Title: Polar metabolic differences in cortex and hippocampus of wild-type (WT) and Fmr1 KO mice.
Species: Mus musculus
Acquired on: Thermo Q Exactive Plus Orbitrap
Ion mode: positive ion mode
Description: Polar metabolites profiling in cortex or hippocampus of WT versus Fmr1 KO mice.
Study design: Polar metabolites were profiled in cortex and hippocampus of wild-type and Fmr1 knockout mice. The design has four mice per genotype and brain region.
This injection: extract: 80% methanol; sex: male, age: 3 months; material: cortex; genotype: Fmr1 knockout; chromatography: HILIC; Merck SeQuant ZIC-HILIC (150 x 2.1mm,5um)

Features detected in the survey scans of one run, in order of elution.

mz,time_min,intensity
106.065,1.07,3.6e4
146.154,1.07,3.6e4
154.098,1.07,3.5e4
155.081,1.07,3.3e4
138.066,1.07,3.0e4
258.243,1.07,2.9e4
133.086,1.07,2.4e4
160.116,1.12,3.7e4
214.216,1.12,3.3e4
209.190,1.12,3.0e4
164.115,1.12,2.8e4
224.914,1.17,3.4e5
74.072,1.17,3.2e5
226.913,1.17,2.7e5
212.105,1.17,6.0e4
190.050,1.17,3.6e4
161.111,1.17,3.3e4
342.202,1.17,3.1e4
382.876,1.17,2.5e4
170.154,1.17,2.3e4
158.083,1.19,1.3e5
213.185,1.19,3.3e4
151.075,1.19,2.9e4
196.133,1.19,2.6e4
130.154,1.22,6.6e4
118.083,1.22,5.3e4
130.065,1.22,4.8e4
201.139,1.22,4.6e4
277.180,1.22,3.8e4
185.082,1.22,3.7e4
137.065,1.22,3.6e4
203.223,1.22,3.5e4
226.216,1.22,3.4e4
182.081,1.22,3.3e4
137.096,1.22,3.0e4
79.042,1.22,2.7e4
118.082,1.24,5.6e4
408.244,1.24,3.5e4
173.156,1.24,3.3e4
144.066,1.24,3.0e4
290.269,1.24,3.0e4
187.144,1.24,3.0e4
95.050,1.24,2.9e4
174.149,1.24,2.6e4
435.167,1.27,3.8e5
437.165,1.27,1.8e5
314.284,1.27,5.0e4
212.033,1.27,4.2e4
550.628,1.27,4.2e4
317.115,1.27,4.0e4
445.408,1.27,3.9e4
163.098,1.27,3.2e4
165.139,1.27,3.0e4
230.248,1.27,3.0e4
167.093,1.27,2.9e4
150.103,1.27,2.9e4
134.118,1.27,2.6e4
240.232,1.27,2.3e4
123.040,1.29,3.7e4
93.041,1.29,3.6e4
219.186,1.29,2.7e4
177.055,1.31,3.5e4
238.167,1.31,3.1e4
224.914,1.36,2.1e5
212.091,1.39,1.5e5
858.524,1.39,1.3e5
92.949,1.41,2.9e5
834.528,1.41,2.1e5
884.543,1.41,1.7e5
885.548,1.41,1.7e5
859.531,1.41,1.4e5
890.638,1.41,7.3e4
92.947,1.41,6.7e4
222.116,1.41,4.3e4
278.038,1.44,5.0e5
599.503,1.44,4.8e5
812.543,1.44,4.8e5
577.519,1.44,4.7e5
105.954,1.44,4.6e5
114.128,1.44,4.4e5
887.563,1.44,4.3e5
625.519,1.44,4.0e5
788.543,1.44,3.8e5
840.576,1.44,3.8e5
762.529,1.44,3.6e5
371.101,1.44,3.2e5
651.534,1.44,3.1e5
290.074,1.44,2.6e5
232.040,1.44,2.6e5
226.913,1.44,2.5e5
280.036,1.44,2.4e5
236.028,1.44,2.4e5
444.404,1.44,2.1e5
84.508,1.44,2.0e5
423.130,1.44,1.9e5
198.080,1.44,1.5e5
81.618,1.44,1.5e5
206.025,1.44,1.4e5
562.350,1.44,1.4e5
551.503,1.44,1.4e5
876.558,1.44,1.4e5
548.334,1.44,1.3e5
385.273,1.44,1.3e5
292.073,1.44,1.1e5
128.144,1.44,1.1e5
902.575,1.44,1.1e5
352.182,1.44,1.0e5
726.587,1.44,1.0e5
744.596,1.44,9.5e4
382.042,1.44,8.9e4
605.550,1.44,7.6e4
474.379,1.44,6.6e4
810.525,1.44,5.4e4
748.527,1.46,5.9e5
341.305,1.46,5.9e5
764.521,1.46,4.6e5
634.540,1.46,3.1e5
660.556,1.46,2.7e5
658.540,1.46,2.6e5
485.290,1.46,2.5e5
810.680,1.46,2.5e5
313.273,1.46,2.4e5
223.064,1.46,2.2e5
645.545,1.46,2.0e5
612.556,1.46,1.9e5
680.480,1.46,1.7e5
502.316,1.46,1.6e5
628.194,1.46,1.5e5
133.076,1.46,1.5e5
686.571,1.46,1.5e5
623.503,1.46,1.4e5
774.538,1.46,1.4e5
690.603,1.46,1.4e5
339.289,1.46,1.4e5
73.619,1.46,1.4e5
369.084,1.46,1.3e5
361.273,1.46,1.3e5
554.176,1.46,1.3e5
381.120,1.46,1.3e5
740.521,1.46,1.3e5
702.212,1.46,1.2e5
213.138,1.46,1.2e5
603.534,1.46,9.9e4
149.045,1.46,9.8e4
353.196,1.46,9.6e4
141.139,1.46,9.5e4
624.506,1.46,9.4e4
818.590,1.46,9.3e4
703.214,1.46,9.1e4
597.487,1.46,9.0e4
708.511,1.46,8.2e4
287.237,1.46,8.1e4
463.130,1.46,7.8e4
838.629,1.46,7.7e4
808.510,1.46,7.3e4
598.489,1.46,7.3e4
298.274,1.46,6.9e4
445.120,1.46,6.8e4
638.571,1.46,6.4e4
684.556,1.46,6.3e4
640.587,1.46,6.1e4
269.226,1.46,5.9e4
339.345,1.46,5.5e4
237.196,1.46,4.6e4
808.584,1.48,4.9e5
758.569,1.48,4.3e5
724.527,1.48,1.8e5
832.584,1.48,1.7e5
312.326,1.48,1.6e5
297.082,1.48,1.5e5
718.537,1.48,1.4e5
401.341,1.48,1.0e5
649.519,1.48,9.2e4
564.535,1.48,8.5e4
776.231,1.48,8.5e4
281.051,1.48,8.0e4
86.952,1.48,7.3e4
575.503,1.48,7.1e4
850.250,1.48,6.6e4
760.513,1.48,6.4e4
924.268,1.48,5.0e4
73.730,1.48,4.8e4
729.588,1.51,5.3e5
776.557,1.51,5.2e5
834.600,1.51,4.5e5
795.628,1.51,3.5e5
284.295,1.51,1.7e5
800.660,1.51,1.7e5
158.083,1.51,1.5e5
171.146,1.51,1.2e5
355.069,1.51,1.1e5
744.553,1.51,1.1e5
298.310,1.51,1.0e5
720.552,1.51,8.9e4
125.000,1.51,8.5e4
792.671,1.51,7.8e4
728.559,1.51,7.0e4
610.184,1.51,7.0e4
505.411,1.53,5.2e5
84.509,1.53,4.5e5
81.618,1.53,3.8e5
421.317,1.53,3.2e5
752.558,1.53,3.2e5
814.666,1.53,3.0e5
197.081,1.53,2.9e5
703.574,1.53,2.7e5
338.341,1.53,2.0e5
773.945,1.53,2.0e5
84.620,1.53,1.9e5
81.730,1.53,1.5e5
81.289,1.53,1.4e5
699.245,1.53,1.3e5
702.542,1.53,1.2e5
828.691,1.53,1.2e5
812.694,1.53,1.1e5
968.769,1.53,1.0e5
780.589,1.53,9.9e4
795.568,1.53,6.5e4
90.066,1.53,6.4e4
81.401,1.53,5.4e4
399.251,1.53,5.3e4
720.589,1.53,4.8e4
796.586,1.56,1.5e5
369.351,1.56,1.4e5
746.605,1.56,1.2e5
881.720,1.56,1.2e5
383.330,1.56,5.6e4
84.733,1.56,4.7e4
894.752,1.56,4.5e4
746.568,1.58,1.2e5
546.524,1.58,7.9e4
944.769,1.58,7.5e4
566.550,1.61,3.9e5
972.799,1.61,9.4e4
601.518,1.61,7.0e4
415.211,1.61,6.2e4
196.060,1.61,5.3e4
864.693,1.61,5.3e4
948.797,1.61,4.6e4
576.571,1.61,4.3e4
548.540,1.63,5.9e5
73.026,1.63,4.0e5
454.155,1.63,3.1e5
728.603,1.63,3.0e5
710.592,1.63,1.7e5
138.055,1.63,1.6e5
186.076,1.63,1.3e5
73.137,1.63,9.2e4
126.055,1.63,8.4e4
197.044,1.63,8.1e4
281.247,1.63,7.1e4
928.005,1.63,6.3e4
872.643,1.63,6.2e4
282.279,1.63,5.6e4
167.034,1.63,5.5e4
150.055,1.63,5.3e4
263.237,1.63,5.0e4
204.087,1.65,2.0e5
896.769,1.65,1.8e5
880.717,1.65,1.7e5
482.324,1.65,1.3e5
890.655,1.65,1.2e5
592.324,1.65,1.1e5
144.065,1.65,1.1e5
256.081,1.65,1.0e5
348.201,1.65,8.7e4
151.039,1.65,8.6e4
923.486,1.65,8.0e4
102.165,1.65,7.1e4
480.308,1.65,6.5e4
102.221,1.65,6.2e4
848.769,1.65,6.0e4
945.772,1.65,5.1e4
304.175,1.68,2.0e5
922.784,1.68,1.9e5
933.507,1.68,1.4e5
918.484,1.68,1.3e5
910.487,1.68,1.1e5
303.231,1.68,9.4e4
583.324,1.68,8.9e4
253.216,1.68,8.9e4
863.690,1.68,7.8e4
860.313,1.68,7.3e4
526.314,1.68,6.3e4
610.335,1.68,6.0e4
920.768,1.68,5.1e4
263.200,1.70,3.8e5
759.636,1.70,8.3e4
246.152,1.70,8.2e4
103.956,1.73,3.2e5
924.799,1.73,1.4e5
279.232,1.73,1.2e5
297.242,1.73,1.1e5
303.173,1.73,9.8e4
454.293,1.73,8.5e4
168.069,1.75,2.2e5
159.065,1.75,1.7e5
900.799,1.75,1.0e5
249.185,1.75,7.6e4
251.200,1.75,7.3e4
603.293,1.75,5.7e4
524.371,1.77,4.6e5
522.355,1.77,3.2e5
292.202,1.77,3.0e5
236.113,1.77,1.6e5
284.961,1.77,1.3e5
272.258,1.77,1.2e5
271.154,1.77,9.7e4
295.226,1.77,9.1e4
289.216,1.77,8.7e4
173.133,1.77,8.6e4
326.163,1.77,8.3e4
544.339,1.77,8.0e4
271.205,1.77,7.9e4
309.227,1.77,7.5e4
229.235,1.77,6.0e4
822.753,1.77,5.9e4
113.060,1.80,5.6e5
195.102,1.80,5.0e5
352.248,1.80,4.6e5
233.153,1.80,4.1e5
237.148,1.80,3.9e5
398.290,1.80,3.9e5
200.201,1.80,3.3e5
74.072,1.80,2.9e5
167.070,1.80,2.7e5
272.185,1.80,2.4e5
191.143,1.80,1.9e5
172.169,1.80,1.8e5
235.133,1.80,1.7e5
163.075,1.80,1.6e5
246.116,1.80,1.2e5
286.958,1.80,1.2e5
375.215,1.80,1.1e5
197.154,1.80,1.1e5
159.117,1.80,9.8e4
244.227,1.80,9.7e4
215.143,1.80,9.2e4
187.148,1.80,8.8e4
189.127,1.80,8.2e4
179.143,1.80,8.1e4
193.159,1.80,7.7e4
391.188,1.80,7.2e4
239.164,1.80,6.8e4
237.185,1.80,6.6e4
365.291,1.80,6.4e4
177.164,1.80,6.1e4
114.111,1.80,6.0e4
386.254,1.80,5.9e4
195.138,1.82,2.7e5
109.101,1.82,2.7e5
258.116,1.82,2.4e5
219.138,1.82,2.1e5
133.101,1.82,1.6e5
251.164,1.82,1.5e5
260.131,1.82,1.5e5
123.117,1.82,1.4e5
214.216,1.82,1.2e5
135.117,1.82,1.1e5
225.148,1.82,1.1e5
147.080,1.82,1.1e5
161.132,1.82,1.0e5
400.342,1.82,1.0e5
149.132,1.82,1.0e5
223.169,1.82,9.4e4
257.190,1.82,8.5e4
298.147,1.82,8.1e4
165.127,1.82,8.0e4
291.196,1.82,7.1e4
203.143,1.82,7.0e4
175.148,1.82,7.0e4
269.174,1.82,6.9e4
872.768,1.82,6.9e4
127.076,1.82,6.8e4
177.091,1.82,6.6e4
253.143,1.82,6.0e4
251.128,1.85,5.7e5
107.049,1.85,3.4e5
179.107,1.85,2.3e5
408.162,1.85,1.7e5
205.122,1.85,1.6e5
139.075,1.85,1.3e5
254.211,1.85,9.6e4
147.117,1.85,9.2e4
221.117,1.85,8.3e4
169.122,1.85,7.6e4
355.168,1.85,6.7e4
167.143,1.85,6.4e4
183.138,1.85,6.1e4
315.137,1.87,3.2e5
281.196,1.87,2.4e5
317.153,1.87,2.2e5
111.081,1.87,2.1e5
201.127,1.87,1.8e5
141.091,1.87,1.6e5
153.091,1.87,1.6e5
187.079,1.87,1.4e5
99.044,1.87,1.4e5
424.215,1.87,1.3e5
209.154,1.87,1.3e5
